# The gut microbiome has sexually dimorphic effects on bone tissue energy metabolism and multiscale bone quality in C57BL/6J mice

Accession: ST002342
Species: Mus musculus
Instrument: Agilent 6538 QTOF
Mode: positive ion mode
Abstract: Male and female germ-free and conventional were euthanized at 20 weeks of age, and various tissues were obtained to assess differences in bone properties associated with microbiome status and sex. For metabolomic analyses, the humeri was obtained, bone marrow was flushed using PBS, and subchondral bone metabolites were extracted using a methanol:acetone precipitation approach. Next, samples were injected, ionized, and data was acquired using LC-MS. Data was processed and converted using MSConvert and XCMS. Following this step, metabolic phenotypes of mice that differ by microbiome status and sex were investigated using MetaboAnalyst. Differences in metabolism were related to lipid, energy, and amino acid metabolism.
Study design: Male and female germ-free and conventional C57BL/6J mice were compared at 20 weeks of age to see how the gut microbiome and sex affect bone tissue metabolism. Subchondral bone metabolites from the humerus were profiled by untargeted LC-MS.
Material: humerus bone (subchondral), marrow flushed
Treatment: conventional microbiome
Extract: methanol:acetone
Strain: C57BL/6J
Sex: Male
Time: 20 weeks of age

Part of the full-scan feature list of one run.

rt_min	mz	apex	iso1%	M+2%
3.66	322.708	8.8e3	-	-
3.66	572.325	7.4e3	-	-
3.66	381.073	3.6e3	-	-
3.68	1125.638	9.3e3	-	-
3.68	582.302	6.5e3	-	-
3.71	242.071	9.6e3	-	-
3.75	146.115	7.5e3	-	-
3.77	104.637	9.9e3	-	-
3.77	104.684	8.5e3	-	-
3.77	270.014	5.7e3	-	-
3.77	188.031	5.4e3	-	-
3.77	104.822	5.2e3	-	-
3.77	104.847	4.6e3	-	-
3.77	245.176	4.5e3	-	-
3.77	104.972	3.6e3	-	-
3.80	105.179	7.2e3	-	-
3.80	104.744	7.1e3	-	-
3.80	152.051	5.2e3	-	-
3.80	285.988	5.1e3	-	-
3.82	1165.693	3.5e3	-	-
3.87	604.318	1.3e4	80	-
3.87	1169.664	9.6e3	58	-
3.87	588.343	8.2e3	-	-
3.87	266.835	4.2e3	-	-
3.89	594.340	1.1e4	58	-
3.89	602.328	1.1e4	49	-
3.89	632.309	1.0e4	-	-
3.89	103.036	9.7e3	-	-
3.91	122.923	1.0e4	-	-
3.91	184.089	9.6e3	-	-
3.91	264.839	8.9e3	-	-
3.91	266.051	7.8e3	-	-
3.91	267.107	5.3e3	-	-
3.91	212.140	4.3e3	-	-
3.91	687.263	4.1e3	-	-
3.93	137.106	8.9e3	-	-
3.93	610.352	6.4e3	-	-
3.93	697.292	5.9e3	-	-
3.93	328.053	5.9e3	-	-
3.93	248.866	5.7e3	-	-
3.93	123.135	4.1e3	-	-
3.96	290.096	6.5e3	-	-
3.96	342.070	6.4e3	-	-
4.00	669.302	1.1e4	-	-
4.00	616.355	9.0e3	-	-
4.00	306.072	6.9e3	-	-
4.00	188.031	6.8e3	-	-
4.05	294.221	1.1e4	-	-
4.05	1213.691	8.3e3	-	-
4.07	529.094	1.1e4	-	-
4.07	835.001	1.1e4	-	-
4.09	128.014	1.1e4	-	-
4.09	1023.096	1.1e4	-	-
4.09	648.051	1.1e4	-	-
4.09	789.042	1.1e4	-	-
4.09	437.983	1.0e4	-	-
4.09	451.958	9.3e3	-	-
4.12	473.934	1.3e4	-	-
4.12	848.978	1.0e4	-	-
4.12	692.021	9.8e3	-	-
4.14	582.974	1.1e4	-	-
4.14	839.016	9.7e3	-	-
4.14	870.959	9.2e3	-	-
4.14	745.950	6.5e3	-	-
4.21	350.920	1.3e4	-	-
4.23	713.326	1.1e4	-	-
4.25	104.388	8.2e3	-	-
4.25	954.877	6.2e3	-	-
4.27	805.885	1.2e4	-	-
4.27	620.931	9.2e3	-	-
4.27	952.882	8.9e3	-	-
4.27	646.352	7.0e3	-	-
4.30	876.970	1.2e4	-	-
4.30	567.004	9.9e3	-	-
4.30	892.944	9.2e3	-	-
4.30	171.979	8.2e3	-	-
4.30	638.367	8.2e3	-	-
4.30	813.019	7.0e3	-	-
4.30	860.998	6.8e3	-	-
4.32	775.066	1.2e4	-	-
4.32	729.974	1.1e4	-	-
4.32	707.995	1.1e4	-	-
4.32	497.921	1.1e4	-	-
4.32	561.000	1.1e4	-	-
4.32	414.004	9.1e3	-	-
4.32	288.174	8.7e3	-	-
4.32	767.927	8.7e3	-	-
4.32	791.907	8.6e3	-	-
4.32	898.950	8.5e3	-	-
4.32	914.922	8.5e3	-	-
4.32	525.038	8.5e3	-	-
4.32	807.880	6.0e3	-	-
4.34	751.955	1.2e4	-	-
4.34	644.912	1.1e4	-	-
4.34	473.942	1.1e4	-	-
4.34	757.966	7.7e3	-	-
4.34	660.890	6.3e3	-	-
4.34	904.956	5.6e3	-	-
4.36	920.928	1.3e4	-	-
4.36	588.985	8.5e3	-	-
